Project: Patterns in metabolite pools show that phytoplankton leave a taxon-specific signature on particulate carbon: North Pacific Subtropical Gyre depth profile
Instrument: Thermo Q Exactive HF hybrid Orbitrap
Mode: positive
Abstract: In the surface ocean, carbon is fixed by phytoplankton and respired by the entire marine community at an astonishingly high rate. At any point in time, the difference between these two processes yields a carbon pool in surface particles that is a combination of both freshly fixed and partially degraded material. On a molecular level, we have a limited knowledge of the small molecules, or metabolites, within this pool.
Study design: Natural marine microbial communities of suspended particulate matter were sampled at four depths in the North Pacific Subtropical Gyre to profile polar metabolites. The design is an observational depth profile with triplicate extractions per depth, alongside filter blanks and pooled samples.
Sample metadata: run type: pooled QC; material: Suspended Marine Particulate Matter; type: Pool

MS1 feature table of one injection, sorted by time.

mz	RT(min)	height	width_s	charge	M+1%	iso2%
107.050	1.59	2.7e4	19	-	-	-
144.066	1.59	2.5e4	9	-	-	-
169.097	1.59	2.1e4	4	-	-	-
519.140	1.60	2.1e4	9	-	-	-
171.088	1.60	2.0e4	15	-	-	-
204.136	1.61	2.3e4	2	-	-	-
130.008	1.61	2.3e4	12	-	-	-
305.100	1.61	1.4e5	3	-	-	-
303.105	1.61	7.2e4	6	-	-	-
300.165	1.61	4.5e4	3	-	-	-
180.096	1.61	3.9e4	142	-	-	-
344.192	1.61	3.7e4	4	-	-	-
321.116	1.61	3.5e4	4	-	-	-
157.086	1.61	3.1e4	3	-	-	-
113.097	1.61	2.9e4	72	-	-	-
121.065	1.61	2.4e4	122	-	-	-
305.157	1.62	3.5e5	3	1	12	-
283.175	1.62	2.5e5	3	1	17	36
99.045	1.62	2.3e5	5	-	-	-
300.202	1.62	1.3e5	3	-	-	-
310.186	1.62	6.6e4	4	-	-	-
153.049	1.62	5.7e4	3	-	-	-
328.197	1.62	2.8e4	3	-	-	-
119.045	1.62	2.4e4	110	-	-	-
356.192	1.62	2.3e4	4	-	-	-
239.149	1.62	2.0e4	3	-	-	-
194.068	1.63	3.3e5	2	1	7	-
328.233	1.63	1.4e5	3	1	18	-
161.081	1.63	5.7e4	4	-	-	-
347.132	1.63	4.5e4	3	-	-	-
237.124	1.63	1.4e5	5	-	-	-
201.073	1.63	3.1e4	10	-	-	-
213.135	1.63	2.3e4	7	-	-	-
133.086	1.63	2.3e4	18	-	-	-
134.064	1.63	2.1e4	7	-	-	-
169.066	1.63	2.0e4	3	-	-	-
294.145	1.64	4.9e4	5	-	-	-
119.086	1.64	4.0e4	192	-	-	-
180.574	1.64	3.0e4	4	-	-	-
110.080	1.64	2.8e4	125	-	-	-
211.062	1.64	2.7e4	55	-	-	-
238.130	1.64	2.6e4	31	-	-	-
326.181	1.64	2.5e4	7	-	-	-
98.080	1.64	2.4e4	50	-	-	-
263.050	1.64	2.1e4	2	-	-	-
171.025	1.64	2.0e4	3	-	-	-
244.024	1.64	1.9e4	2	-	-	-
136.062	1.64	3.4e5	4	-	-	-
160.072	1.64	2.4e4	17	-	-	-
200.103	1.64	2.1e4	21	-	-	-
157.046	1.65	2.5e4	2	-	-	-
123.056	1.65	1.3e5	117	-	-	-
319.137	1.65	4.0e4	4	-	-	-
349.147	1.65	3.6e4	5	-	-	-
118.123	1.65	2.5e4	25	-	-	-
179.107	1.65	2.4e4	167	-	-	-
214.115	1.66	4.8e4	30	-	-	-
93.070	1.66	2.6e4	122	-	-	-
297.155	1.66	2.1e4	1	-	-	-
267.134	1.67	6.2e4	5	-	-	-
134.081	1.67	2.5e4	8	-	-	-
202.083	1.67	2.1e4	8	-	-	-
109.023	1.67	2.0e4	3	-	-	-
177.164	1.67	2.0e4	5	-	-	-
302.196	1.67	5.7e4	3	-	-	-
180.124	1.67	2.2e4	7	-	-	-
303.142	1.68	2.4e4	2	-	-	-
259.115	1.68	9.6e4	4	-	-	-
219.123	1.68	2.9e4	4	-	-	-
279.138	1.68	2.0e4	1	-	-	-
195.138	1.69	2.8e4	183	-	-	-
282.191	1.69	2.6e4	4	-	-	-
171.101	1.69	2.4e4	17	-	-	-
180.575	1.70	2.8e4	4	-	-	-
167.549	1.70	2.3e4	9	-	-	-
123.081	1.70	3.0e4	168	-	-	-
169.564	1.70	2.5e4	6	-	-	-
211.170	1.70	2.2e4	94	-	-	-
181.988	1.71	2.0e4	3	-	-	-
281.150	1.71	6.9e4	5	-	-	-
239.149	1.72	2.1e4	2	-	-	-
295.129	1.73	1.3e5	6	-	-	-
294.182	1.73	2.6e4	1	-	-	-
181.086	1.73	2.4e4	11	-	-	-
141.055	1.73	2.2e4	27	-	-	-
519.140	1.73	2.1e4	11	-	-	-
204.136	1.73	5.0e4	3	-	-	-
133.101	1.73	2.3e4	14	-	-	-
245.136	1.73	2.0e4	2	-	-	-
134.064	1.74	3.2e4	9	-	-	-
180.574	1.74	2.7e4	5	-	-	-
218.139	1.76	3.0e4	3	-	-	-
164.136	1.77	2.7e4	28	-	-	-
171.102	1.77	2.5e4	10	-	-	-
137.133	1.77	2.1e4	6	-	-	-
141.047	1.78	1.3e5	2	-	-	-
215.125	1.78	1.1e5	6	-	-	-
213.284	1.78	3.5e4	11	-	-	-
214.900	1.78	3.1e4	21	-	-	-
145.050	1.78	2.4e4	3	-	-	-
